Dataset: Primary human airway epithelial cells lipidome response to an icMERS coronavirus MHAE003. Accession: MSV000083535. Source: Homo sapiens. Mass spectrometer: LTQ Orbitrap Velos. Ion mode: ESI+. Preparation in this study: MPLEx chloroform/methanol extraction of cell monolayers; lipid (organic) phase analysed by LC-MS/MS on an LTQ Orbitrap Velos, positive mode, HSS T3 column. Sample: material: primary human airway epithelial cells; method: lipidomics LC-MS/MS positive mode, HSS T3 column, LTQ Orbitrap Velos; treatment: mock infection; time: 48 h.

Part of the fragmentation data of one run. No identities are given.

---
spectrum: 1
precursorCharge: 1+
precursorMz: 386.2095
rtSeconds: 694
ms2:
  233.2134: 40
  323.3922: 77
  341.3103: 108
  351.3565: 39
  367.4442: 47
  368.3963: 191
  369.2978: 1000
  370.2826: 23

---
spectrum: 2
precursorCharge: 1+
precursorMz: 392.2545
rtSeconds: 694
ms2:
  308.3243: 148
  309.2992: 117
  374.3894: 771
  375.3777: 1000
  376.3980: 26

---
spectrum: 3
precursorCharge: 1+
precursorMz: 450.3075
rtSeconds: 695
ms2:
  278.3312: 25
  334.3253: 22
  386.1617: 22
  387.4327: 88
  390.3957: 35
  391.4744: 75
  392.4294: 1000
  393.3262: 126
  394.3198: 195
  395.1944: 23
  401.2118: 39
  403.7451: 41
  405.4130: 205
  406.4200: 34
  408.4428: 51
  414.5044: 59
  415.4050: 34
  418.4370: 147
  422.4511: 30
  431.6833: 55
  432.4907: 408
  433.4507: 195

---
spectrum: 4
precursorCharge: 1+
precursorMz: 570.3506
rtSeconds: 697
ms2:
  115.0391: 29
  123.1169: 235
  140.1070: 48
  155.1304: 40
  159.0651: 38
  176.0916: 58
  202.1072: 65
  216.1230: 980
  242.1389: 44
  258.1336: 39
  298.2016: 38
  316.1996: 43
  356.2307: 899
  382.2463: 37
  416.2273: 21
  438.3094: 22
  570.3513: 1000

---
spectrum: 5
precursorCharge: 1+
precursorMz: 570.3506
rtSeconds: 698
ms2:
  159.0650: 30
  216.1442: 496
  258.1860: 33
  298.2166: 60
  316.2887: 28
  356.3092: 1000
  357.1965: 32
  382.4310: 29
  416.3511: 38
  438.4241: 66
  552.5128: 25
  553.3965: 36
  555.4489: 37

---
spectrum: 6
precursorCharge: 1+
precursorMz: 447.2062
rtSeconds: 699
ms2:
  95.0856: 10
  136.9998: 27
  149.0587: 16
  155.0103: 24
  161.0720: 10
  165.0311: 83
  165.1017: 11
  193.0258: 14
  241.0624: 22
  297.1016: 16
  297.1288: 46
  311.2575: 16
  335.0828: 10
  353.1873: 477
  361.0250: 13
  391.1426: 225
  447.2050: 1000

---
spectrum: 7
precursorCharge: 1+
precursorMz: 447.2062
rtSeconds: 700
ms2:
  289.2317: 73
  311.3263: 258
  329.2091: 239
  335.2881: 130
  345.3332: 119
  353.3058: 636
  357.3976: 86
  383.2856: 105
  387.1929: 162
  389.3394: 164
  391.3036: 965
  391.9968: 62
  401.4038: 119
  402.3888: 138
  403.3318: 114
  411.4178: 117
  414.4089: 100
  415.4299: 301
  428.4649: 194
  429.3757: 1000
  430.4014: 220
  431.1962: 626

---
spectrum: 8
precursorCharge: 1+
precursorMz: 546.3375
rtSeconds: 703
ms2:
  138.0228: 48
  395.4592: 225
  409.4195: 346
  410.4356: 114
  423.4369: 58
  427.5035: 42
  455.3906: 246
  456.4784: 154
  457.4583: 501
  469.4658: 1000
  483.4564: 893
  485.5512: 53
  488.4284: 49
  499.5416: 57
  501.3307: 242
  502.4124: 54
  511.4980: 56
  514.5093: 90
  516.6169: 46
  528.3803: 215
  529.4548: 148
  538.1155: 372

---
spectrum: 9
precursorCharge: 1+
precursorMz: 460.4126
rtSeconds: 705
ms2:
  140.1469: 87
  321.3929: 296
  347.4226: 72
  348.4143: 1000
  349.3467: 40
  404.2124: 27
  415.3954: 30
  442.4182: 26
  443.4661: 26

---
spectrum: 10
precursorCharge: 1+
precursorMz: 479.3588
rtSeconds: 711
ms2:
  95.0858: 21
  109.1016: 27
  123.1171: 64
  213.1455: 102
  308.1975: 131
  325.2711: 170
  341.2661: 162
  367.2695: 1000
  374.2438: 102
  392.2547: 197
  407.3504: 20

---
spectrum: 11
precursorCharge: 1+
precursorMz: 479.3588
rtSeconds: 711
ms2:
  331.2744: 34
  347.3332: 41
  367.4366: 629
  391.4654: 50
  392.3998: 1000
  419.5081: 47
  421.3968: 133
  434.4768: 32
  443.3846: 27
  447.4902: 40
  460.5368: 52
  461.4660: 177
  462.4121: 64

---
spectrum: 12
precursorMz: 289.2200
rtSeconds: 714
ms2:
  149.0919: 49
  167.1190: 112
  187.1896: 30
  189.2223: 29
  201.0992: 31
  215.2357: 63
  219.1281: 87
  227.2455: 67
  229.2028: 42
  231.2121: 161
  233.1795: 58
  243.2604: 144
  247.2398: 25
  253.2721: 53
  270.3399: 25
  271.2754: 1000

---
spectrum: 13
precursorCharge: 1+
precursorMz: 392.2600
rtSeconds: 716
ms2:
  207.1124: 56
  224.1389: 29
  290.1836: 27
  306.1812: 46
  307.1845: 130
  308.1967: 1000
  374.2433: 433

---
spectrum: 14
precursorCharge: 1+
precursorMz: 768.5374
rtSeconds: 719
ms2:
  102.0914: 20
  123.1167: 17
  166.1588: 60
  184.1693: 654
  285.1805: 34
  302.1961: 90
  367.2595: 19
  385.2693: 250
  467.3476: 346
  628.4168: 21
  668.4471: 155
  768.5363: 1000

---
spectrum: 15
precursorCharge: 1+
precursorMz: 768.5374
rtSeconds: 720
ms2:
  184.2104: 193
  302.2837: 32
  385.4091: 168
  467.5254: 1000
  468.5019: 28
  668.6543: 241
  750.8525: 65

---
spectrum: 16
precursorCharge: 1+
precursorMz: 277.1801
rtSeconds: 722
ms2:
  93.0699: 73
  95.0856: 203
  99.0440: 41
  109.1012: 158
  113.0597: 38
  135.0804: 39
  135.1168: 40
  137.0959: 301
  149.0596: 479
  149.0961: 64
  149.1325: 38
  155.1065: 1000
  163.0752: 41
  175.1117: 37
  189.1271: 42
  203.1065: 42
  219.1375: 70
  221.1169: 204
  231.1744: 34
  259.1691: 140
  259.2058: 37
  277.1775: 815

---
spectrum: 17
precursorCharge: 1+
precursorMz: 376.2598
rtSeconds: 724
ms2:
  293.3188: 334
  306.3810: 49
  315.3893: 152
  316.3933: 208
  326.6520: 43
  331.3818: 177
  358.4120: 1000
  359.4288: 240

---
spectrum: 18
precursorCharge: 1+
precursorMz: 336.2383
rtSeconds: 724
ms2:
  123.1654: 22
  235.2480: 101
  291.2596: 1000
  292.1115: 41
  304.2952: 20
  317.6723: 49

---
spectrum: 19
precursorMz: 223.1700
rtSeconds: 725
ms2:
  111.1218: 23
  113.0756: 32
  135.1110: 60
  137.1266: 67
  139.1451: 121
  152.0077: 20
  153.1614: 375
  154.0186: 25
  165.2040: 404
  166.1770: 630
  167.1472: 572
  167.8512: 62
  179.2097: 102
  180.1845: 26
  195.2511: 62
  205.2282: 1000
  206.1687: 108
  207.2589: 166

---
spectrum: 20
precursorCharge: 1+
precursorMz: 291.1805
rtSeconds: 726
ms2:
  169.2198: 28
  179.0766: 177
  221.1236: 32
  233.7833: 25
  235.1671: 1000
  235.8702: 22
  273.2663: 119

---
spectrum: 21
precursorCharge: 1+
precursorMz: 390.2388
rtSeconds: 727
ms2:
  223.2060: 40
  306.3080: 1000
  307.2640: 177
  362.3902: 63
  372.3603: 32

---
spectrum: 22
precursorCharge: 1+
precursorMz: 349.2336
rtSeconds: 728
ms2:
  113.0798: 89
  121.1355: 115
  149.1555: 1000
  175.8016: 111
  181.2202: 243
  187.0624: 106
  189.2388: 206
  233.2765: 589
  247.2375: 297
  249.1857: 137
  261.2715: 111
  289.3398: 455
  317.3830: 425
  330.8505: 359
  332.6561: 395

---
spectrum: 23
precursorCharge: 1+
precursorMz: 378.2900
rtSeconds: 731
ms2:
  106.9210: 33
  111.0821: 23
  112.0616: 23
  123.0803: 27
  123.1166: 33
  124.1218: 28
  140.1070: 200
  149.0596: 59
  160.9415: 24
  168.1365: 40
  200.1496: 23
  251.1610: 93
  266.1851: 1000
  294.1848: 39
  303.1854: 35
  303.2282: 40
  333.2532: 105
  343.2166: 28
  360.1949: 68
  360.2553: 64
  376.0858: 24

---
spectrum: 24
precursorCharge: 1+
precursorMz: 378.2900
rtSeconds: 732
ms2:
  140.1467: 42
  149.0811: 60
  205.2242: 32
  248.3030: 41
  260.2670: 34
  266.2840: 1000
  276.3199: 27
  277.2905: 28
  294.3095: 34
  299.3178: 27
  304.3741: 34
  317.3803: 41
  318.3284: 45
  319.3857: 33
  320.3602: 52
  322.2334: 87
  333.3410: 345
  334.3751: 55
  342.2956: 57
  343.3401: 30
  360.3425: 655
  361.3320: 210

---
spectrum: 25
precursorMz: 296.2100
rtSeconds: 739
ms2:
  223.2249: 274
  224.1946: 25
  237.2289: 23
  254.3123: 26
  279.3471: 1000
  280.2946: 48

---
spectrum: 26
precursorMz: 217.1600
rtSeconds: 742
ms2:
  78.9488: 23
  132.9302: 324
  137.1835: 40
  140.1780: 112
  155.0123: 216
  157.1749: 689
  158.1032: 509
  161.8733: 24
  173.1762: 455
  175.2221: 1000
  176.1275: 690
  177.1149: 64
  185.2280: 53
  190.0447: 45
  200.2468: 425

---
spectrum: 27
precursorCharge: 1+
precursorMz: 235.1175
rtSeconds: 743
ms2:
  100.0108: 23
  117.1042: 64
  121.1358: 156
  123.1035: 134
  123.9456: 67
  135.9225: 34
  145.0950: 57
  151.1798: 228
  177.1061: 341
  178.1581: 302
  179.1664: 1000
  180.0248: 49
  190.1046: 25
  206.1848: 26
  218.2422: 586

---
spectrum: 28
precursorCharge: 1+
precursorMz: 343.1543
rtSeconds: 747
ms2:
  149.1238: 462
  175.1393: 44
  205.2422: 143
  219.1855: 176
  220.2338: 184
  221.1485: 744
  221.7547: 88
  223.2586: 57
  227.2757: 78
  231.2238: 100
  243.2234: 112
  269.3122: 111
  270.2910: 42
  283.3185: 236
  285.3001: 78
  287.2024: 1000
  288.1136: 70
  307.3587: 63
  311.3817: 106
  313.3900: 72
  325.3859: 775
  326.3228: 160

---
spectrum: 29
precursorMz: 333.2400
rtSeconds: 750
ms2:
  137.1801: 29
  149.1066: 36
  179.2265: 46
  203.0717: 39
  211.2291: 121
  217.2239: 39
  221.1956: 30
  233.2103: 41
  245.2448: 66
  249.2745: 40
  255.2397: 193
  257.3102: 25
  263.3111: 204
  265.2843: 37
  273.3042: 232
  275.2589: 54
  277.2887: 98
  289.2797: 24
  301.3133: 42
  303.2642: 25
  315.3400: 1000
  316.3728: 56

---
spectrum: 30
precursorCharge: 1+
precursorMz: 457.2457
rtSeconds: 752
ms2:
  203.1880: 78
  299.3649: 97
  325.3396: 110
  335.3500: 87
  339.3328: 100
  355.2962: 96
  356.3752: 87
  369.3282: 83
  375.4455: 142
  394.4315: 312
  397.3908: 345
  398.3777: 95
  401.3820: 241
  411.4055: 469
  412.3808: 253
  421.5169: 123
  424.5001: 83
  425.4349: 240
  438.4081: 236
  439.3926: 1000
  440.3583: 219
  448.2053: 103

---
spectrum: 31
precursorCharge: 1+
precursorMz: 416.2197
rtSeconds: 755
ms2:
  125.1416: 33
  235.2668: 65
  295.3613: 46
  321.3876: 32
  331.3812: 30
  335.3220: 92
  339.3110: 25
  353.4111: 266
  356.3884: 20
  360.3761: 47
  371.3657: 336
  372.3082: 23
  380.1534: 32
  381.2081: 33
  384.3307: 55
  388.4132: 20
  397.3897: 133
  398.4581: 352
  399.3420: 1000
  400.1908: 50

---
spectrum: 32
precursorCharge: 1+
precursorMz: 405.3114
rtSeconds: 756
ms2:
  155.1738: 48
  169.2155: 314
  170.2057: 1000
  170.9843: 70
  279.3323: 35
  303.3301: 24
  331.3462: 29
  332.3829: 43
  345.3593: 26
  349.2231: 457
  349.9153: 37
  359.4417: 27
  361.4364: 24
  369.3614: 54
  373.3871: 56
  387.4619: 309
  388.4192: 75

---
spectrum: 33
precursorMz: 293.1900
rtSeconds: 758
ms2:
  132.1711: 34
  136.8528: 32
  137.9098: 50
  149.1817: 27
  153.1864: 79
  165.1870: 52
  179.1671: 61
  193.2372: 65
  207.2289: 34
  209.2600: 90
  219.1863: 104
  223.2795: 74
  239.2137: 21
  257.2978: 250
  258.2940: 26
  275.3214: 1000
  276.2313: 71

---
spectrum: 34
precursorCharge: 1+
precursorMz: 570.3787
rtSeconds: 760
ms2:
  227.2525: 76
  380.3232: 74
  430.4456: 124
  457.4721: 74
  468.5525: 83
  479.4069: 106
  489.5782: 104
  507.4218: 348
  510.3990: 157
  511.3991: 128
  512.5063: 118
  513.6579: 80
  525.5429: 369
  534.5757: 134
  535.5739: 251
  537.1202: 84
  538.4900: 170
  539.3729: 109
  551.8135: 137
  552.5483: 761
  553.5283: 1000
  561.3717: 162

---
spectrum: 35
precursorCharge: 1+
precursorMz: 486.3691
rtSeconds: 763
ms2:
  140.1584: 29
  347.3881: 119
  373.3650: 44
  374.4429: 463
  383.2850: 25
  422.7556: 26
  423.4733: 88
  425.5103: 22
  426.3887: 75
  427.4326: 22
  428.4868: 45
  430.9138: 162
  440.7941: 23
  441.4306: 103
  451.5106: 33
  454.5010: 23
  458.5157: 23
  469.3851: 1000
  477.3882: 124
  478.1326: 57

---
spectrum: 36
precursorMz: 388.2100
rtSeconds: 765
ms2:
  163.1385: 222
  325.3463: 136
  328.3937: 21
  331.3273: 121
  332.2635: 189
  343.1895: 569
  353.3900: 27
  355.4218: 86
  356.3729: 26
  370.4122: 164
  371.4157: 1000
  372.1021: 60
  373.3277: 64

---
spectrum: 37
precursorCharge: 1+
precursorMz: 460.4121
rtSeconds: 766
ms2:
  141.0378: 72
  307.3487: 65
  311.3644: 63
  322.3694: 225
  325.4045: 66
  341.4248: 61
  344.3723: 67
  349.3846: 401
  360.3975: 159
  388.4201: 93
  396.8480: 111
  400.0901: 164
  401.1566: 88
  403.4792: 243
  404.4160: 1000
  405.4238: 64
  415.4030: 581
  423.5082: 61
  425.4165: 79
  428.5037: 100
  442.4707: 537
  443.4486: 587

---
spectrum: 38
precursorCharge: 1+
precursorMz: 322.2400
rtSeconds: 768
ms2:
  151.1872: 1000
  163.1842: 291
  167.2122: 228
  207.2451: 337
  208.1988: 202
  238.1790: 178
  244.2746: 315
  251.3038: 294
  261.3295: 307
  280.2722: 274
  286.3546: 805
  292.3648: 300

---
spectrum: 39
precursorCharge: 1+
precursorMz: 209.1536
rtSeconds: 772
ms2:
  109.1241: 475
  111.1294: 71
  125.0727: 887
  132.8384: 153
  140.9380: 221
  153.1809: 479
  154.0867: 122
  163.2059: 1000
  163.9352: 92
  167.2183: 443
  168.0313: 185

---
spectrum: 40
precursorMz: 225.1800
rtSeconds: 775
ms2:
  99.0391: 62
  109.1465: 292
  111.1452: 162
  121.1483: 39
  125.1661: 73
  127.0524: 196
  127.8533: 37
  137.1705: 384
  147.1830: 32
  151.1703: 394
  152.1175: 37
  153.1718: 64
  165.2045: 85
  169.1697: 234
  179.2136: 1000
  179.8826: 36
  183.2337: 59
  193.2213: 23
  197.1919: 78
  206.0175: 21
  209.1554: 39

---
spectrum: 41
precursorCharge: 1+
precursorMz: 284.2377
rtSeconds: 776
ms2:
  123.0582: 42
  140.1629: 23
  144.1892: 30
  148.9636: 23
  181.1677: 32
  182.2230: 21
  183.0725: 51
  196.0922: 42
  197.1914: 45
  199.0951: 36
  210.2455: 36
  239.2312: 85
  240.2668: 42
  242.2820: 88
  249.7254: 93
  257.2979: 56
  266.2945: 894
  267.3274: 1000

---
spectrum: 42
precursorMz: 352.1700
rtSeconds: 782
ms2:
  123.1251: 50
  124.1349: 44
  125.1481: 21
  136.1002: 161
  137.1811: 80
  138.0474: 1000
  220.1990: 130
  256.2642: 316
  257.1712: 29
  258.2234: 25
  271.3148: 33
  289.2225: 58
  292.2919: 35
  293.3583: 54
  296.3363: 25
  333.4043: 127
  334.4059: 482
  335.3907: 664
  336.1523: 34

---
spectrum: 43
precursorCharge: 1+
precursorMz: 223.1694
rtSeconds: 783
ms2:
  109.0121: 180
  127.1397: 87
  139.1432: 1000
  140.0647: 62
  140.9835: 53
  151.1076: 255
  152.1404: 29
  153.1969: 290
  154.0613: 52
  162.0756: 56
  167.1399: 154
  177.9843: 30
  186.0705: 31
  207.2090: 115

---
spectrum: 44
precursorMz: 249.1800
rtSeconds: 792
ms2:
  107.0493: 34
  109.1012: 68
  125.0960: 37
  135.0804: 218
  137.0598: 62
  147.0804: 43
  149.0596: 57
  149.0960: 102
  150.0629: 49
  151.0752: 140
  161.0958: 42
  163.1116: 37
  165.0907: 49
  175.1117: 148
  177.0907: 161
  178.0942: 381
  179.0969: 99
  193.1221: 1000
  202.1305: 45
  204.1461: 46
  230.1618: 109
  231.1773: 42

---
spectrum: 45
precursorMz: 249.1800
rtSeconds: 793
ms2:
  109.1180: 69
  123.1621: 40
  126.9438: 47
  135.0424: 73
  149.1902: 71
  151.1967: 55
  152.1975: 23
  175.2250: 161
  178.2147: 174
  179.2217: 198
  192.2464: 130
  193.2232: 1000
  193.9664: 92
  204.2289: 22
  205.2622: 63
  231.9143: 135

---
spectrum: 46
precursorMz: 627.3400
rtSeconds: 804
ms2:
  244.2646: 194
  323.3277: 113
  326.3993: 306
  426.4524: 140
  467.5599: 138
  472.5459: 162
  474.5810: 127
  487.5661: 203
  489.5899: 208
  491.2590: 103
  515.5590: 187
  526.8979: 269
  527.5764: 425
  567.5285: 114
  569.6000: 143
  571.5087: 112
  582.6147: 112
  592.6732: 103
  595.5504: 414
  609.6816: 1000
  610.5903: 200
  618.6305: 483

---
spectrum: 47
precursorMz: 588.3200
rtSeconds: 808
ms2:
  133.0647: 71
  134.0680: 36
  135.0803: 452
  136.0837: 240
  137.0871: 35
  173.0956: 37
  174.0995: 29
  191.1067: 20
  285.1483: 100
  286.1517: 152
  287.1543: 102
  325.1797: 87
  326.1827: 161
  327.1861: 136
  420.2262: 32
  421.2277: 64
  571.2953: 1000

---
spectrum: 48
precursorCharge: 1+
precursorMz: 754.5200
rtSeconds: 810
ms2:
  90.0633: 137
  121.0647: 201
  122.0685: 73
  131.0701: 104
  133.0859: 1000
  134.0892: 230
  135.0904: 59
  147.0802: 121
  148.0831: 39
  149.0956: 45
  163.1108: 36
  165.0908: 150
  166.0942: 47
  177.1116: 180
  191.1066: 59
  209.1174: 40
  233.1899: 365
  234.1933: 207
  235.1942: 59
  277.2165: 351
  278.2195: 382
  279.2227: 197

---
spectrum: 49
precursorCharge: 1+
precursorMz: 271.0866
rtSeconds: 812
ms2:
  121.1270: 97
  140.0674: 99
  153.1857: 114
  175.2202: 101
  187.2153: 392
  194.0952: 107
  197.1312: 377
  208.2108: 105
  213.2623: 318
  215.2405: 404
  215.8968: 172
  229.2679: 350
  235.2887: 1000
  254.2831: 498

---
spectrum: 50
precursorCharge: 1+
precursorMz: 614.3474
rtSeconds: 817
ms2:
  355.2669: 52
  356.3072: 61
  357.2626: 250
  358.2445: 143
  359.3098: 149
  474.6519: 166
  475.6703: 60
  483.6811: 75
  501.5751: 1000
  542.3602: 57
  551.5975: 89
  556.6464: 63
  557.4725: 69
  558.3981: 69
  569.5875: 148
  579.6741: 75
  595.6965: 431
  596.6512: 395
  597.6599: 225
  599.7863: 117
  605.0832: 104
  606.1265: 84

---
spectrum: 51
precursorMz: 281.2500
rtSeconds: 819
ms2:
  97.1229: 49
  123.1581: 112
  153.1547: 20
  163.1934: 38
  165.1907: 44
  167.1617: 31
  183.2107: 26
  193.1723: 32
  211.2130: 48
  221.2062: 81
  223.2756: 80
  235.2513: 94
  237.2888: 28
  245.2961: 265
  246.1465: 24
  253.2102: 56
  263.3187: 1000
  264.3105: 94

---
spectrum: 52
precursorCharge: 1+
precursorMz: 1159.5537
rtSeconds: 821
ms2:
  573.4265: 685
  591.6105: 1000
  740.7944: 266
  765.6823: 353
  847.1978: 229
  865.5253: 405
  931.7943: 352
  949.9536: 273
  991.9003: 268
  997.9891: 283
  1039.9513: 255
  1040.5686: 291
  1043.7959: 617
  1072.8081: 481
  1092.0604: 292
  1105.6249: 441
  1115.4755: 337
  1117.3671: 619
  1121.7985: 336
  1123.7092: 394
  1127.7183: 514
  1142.0461: 652

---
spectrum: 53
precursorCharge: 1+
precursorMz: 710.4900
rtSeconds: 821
ms2:
  90.0632: 214
  91.0634: 59
  121.0647: 274
  133.0858: 1000
  134.0892: 283
  147.0802: 131
  165.0907: 220
  166.0944: 99
  177.1122: 166
  233.1897: 420
  234.1933: 298
  277.2159: 340
  278.2185: 352
  279.2220: 216
  296.7932: 61
  331.8207: 61
  523.8185: 60
  610.2418: 111
  610.6278: 71
  654.2361: 70
  654.4402: 59
  710.4934: 112

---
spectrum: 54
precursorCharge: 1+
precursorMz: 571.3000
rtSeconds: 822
ms2:
  102.0917: 27
  107.0490: 72
  108.0522: 22
  133.0648: 105
  134.0682: 41
  135.0804: 1000
  136.0838: 488
  137.0870: 44
  173.0959: 101
  174.0995: 65
  285.1486: 114
  286.1522: 152
  287.1542: 51
  325.1795: 102
  326.1831: 174
  327.1861: 95

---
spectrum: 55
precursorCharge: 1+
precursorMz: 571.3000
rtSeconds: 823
ms2:
  135.1046: 467
  136.1022: 214
  173.1321: 103
  174.1404: 66
  265.2090: 289
  266.2113: 256
  267.2118: 55
  283.2151: 108
  284.2570: 143
  285.2285: 758
  286.2126: 796
  287.2491: 212
  325.2678: 681
  326.2785: 1000
  327.2791: 643
  328.2851: 565
  329.2987: 119
  458.4013: 148
  459.4842: 72
  476.4180: 64
  552.4692: 56
  553.5062: 148

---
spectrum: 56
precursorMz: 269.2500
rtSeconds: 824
ms2:
  85.1097: 24
  127.1443: 1000
  135.1728: 52
  145.1647: 31
  149.1555: 193
  165.9047: 24
  181.2140: 27
  195.0307: 55
  206.2266: 34
  223.2444: 198
  223.9659: 48
  233.9341: 418
  241.2984: 30
  252.0383: 223

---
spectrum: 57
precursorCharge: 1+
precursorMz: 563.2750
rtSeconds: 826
ms2:
  195.1777: 66
  430.3885: 80
  451.4691: 129
  479.5737: 130
  487.5060: 102
  489.5175: 92
  499.6767: 69
  500.5555: 85
  503.2690: 185
  504.5370: 138
  505.5364: 316
  506.5649: 82
  517.5374: 107
  518.4503: 940
  527.4804: 206
  531.5641: 210
  533.4318: 96
  544.4609: 215
  545.6453: 1000
  546.5804: 191
  554.2794: 424
  555.0766: 251

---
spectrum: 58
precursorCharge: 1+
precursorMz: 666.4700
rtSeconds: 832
ms2:
  90.0633: 136
  121.0647: 214
  122.0682: 63
  131.0700: 73
  133.0858: 1000
  134.0891: 324
  135.0904: 79
  147.0800: 101
  148.0841: 72
  165.0906: 208
  166.0938: 93
  177.1114: 188
  178.1151: 79
  179.1149: 57
  209.1170: 58
  233.1894: 257
  234.1935: 230
  235.1972: 93
  277.2165: 444
  278.2191: 404
  279.2225: 274
  564.3766: 58

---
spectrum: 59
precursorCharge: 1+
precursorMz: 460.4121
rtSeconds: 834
ms2:
  109.1017: 7
  140.1433: 330
  209.1505: 20
  227.2000: 7
  235.1665: 7
  321.2758: 135
  347.1407: 8
  347.2913: 69
  348.1435: 17
  348.2869: 210
  376.2606: 12
  404.2079: 36
  460.4116: 1000

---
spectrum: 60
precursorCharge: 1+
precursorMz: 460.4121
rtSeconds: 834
ms2:
  140.1573: 84
  227.2485: 54
  321.3452: 352
  347.4117: 78
  348.3963: 1000
  349.4215: 33
  356.3579: 23
  379.2673: 24
  397.4597: 99
  400.2518: 32
  404.3284: 197
  415.3426: 97
  425.3023: 21
  428.4747: 30
  441.7505: 21
  442.4369: 129
  443.4514: 101

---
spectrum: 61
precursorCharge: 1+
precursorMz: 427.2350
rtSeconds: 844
ms2:
  129.1693: 112
  159.1010: 611
  185.2219: 163
  205.1705: 242
  257.2077: 114
  258.2789: 90
  259.3186: 114
  269.2755: 758
  283.2676: 83
  287.3572: 228
  313.0036: 163
  315.3313: 425
  349.3029: 339
  364.4456: 134
  366.4326: 80
  367.3110: 142
  369.2569: 110
  381.3499: 1000
  395.3046: 142
  408.4754: 167
  409.4043: 989
  410.4582: 370

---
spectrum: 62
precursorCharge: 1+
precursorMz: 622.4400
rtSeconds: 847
ms2:
  90.0630: 191
  121.0648: 184
  122.0678: 95
  131.0703: 59
  133.0859: 1000
  134.0892: 364
  135.0901: 79
  147.0803: 84
  148.0840: 58
  165.0908: 215
  166.0946: 110
  177.1119: 181
  178.1154: 116
  209.1168: 86
  210.1199: 59
  233.1897: 210
  234.1930: 230
  235.1965: 109
  277.2161: 416
  278.2194: 452
  279.2225: 302
  605.4163: 63

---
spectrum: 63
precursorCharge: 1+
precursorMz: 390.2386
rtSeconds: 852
ms2:
  223.1234: 35
  306.2815: 1000
  307.2414: 181
  362.3489: 52
  372.2182: 26
